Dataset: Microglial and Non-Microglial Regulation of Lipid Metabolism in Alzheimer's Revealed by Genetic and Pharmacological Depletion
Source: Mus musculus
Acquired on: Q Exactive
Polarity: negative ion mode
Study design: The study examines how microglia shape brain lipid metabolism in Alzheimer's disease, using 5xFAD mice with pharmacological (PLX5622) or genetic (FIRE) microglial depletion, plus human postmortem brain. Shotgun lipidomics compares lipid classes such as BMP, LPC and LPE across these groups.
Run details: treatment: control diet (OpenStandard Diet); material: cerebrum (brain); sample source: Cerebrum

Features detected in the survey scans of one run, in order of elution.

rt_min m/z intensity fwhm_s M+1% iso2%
1.02 983.916 2.5e4 4 - -
1.02 683.946 2.3e4 4 - -
1.02 618.445 2.3e4 4 - -
1.02 676.439 2.1e4 12 - -
1.02 600.944 2.1e4 5 - -
1.02 809.431 2.0e4 10 - -
1.02 801.433 2.0e4 9 - -
1.02 959.420 2.0e4 10 - -
1.02 757.941 1.9e4 2 - -
1.02 868.948 1.9e4 3 - -
1.02 567.957 1.8e4 12 - -
1.02 733.933 1.8e4 5 - -
1.02 715.942 1.7e4 8 - -
1.02 677.447 1.6e4 6 - -
1.02 607.951 1.6e4 4 - -
1.02 732.943 1.6e4 3 - -
1.02 716.941 1.5e4 7 - -
1.02 857.931 1.4e4 9 - -
1.02 759.435 1.3e4 4 - -
1.02 615.947 1.3e4 4 - -
1.02 665.944 1.3e4 6 - -
1.02 866.927 1.2e4 4 - -
1.02 749.944 1.2e4 7 - -
1.02 807.498 1.2e4 10 - -
1.02 835.435 1.2e4 4 - -
1.02 892.427 1.1e4 2 - -
1.02 556.965 1.1e4 7 - -
1.02 724.483 1.1e4 6 - -
1.02 666.944 1.0e4 6 - -
1.02 846.526 1.0e4 9 - -
1.02 907.926 1.0e4 10 - -
1.02 865.932 9.7e3 5 - -
1.03 568.449 1.4e4 3 - -
1.03 604.324 1.1e4 5 - -
1.03 574.378 7.0e3 6 - -
1.03 788.521 6.1e3 5 - -
1.05 702.513 5.5e3 4 - -
1.06 894.940 5.2e3 3 - -
1.07 603.403 5.7e3 3 - -
1.07 760.985 4.9e3 5 - -
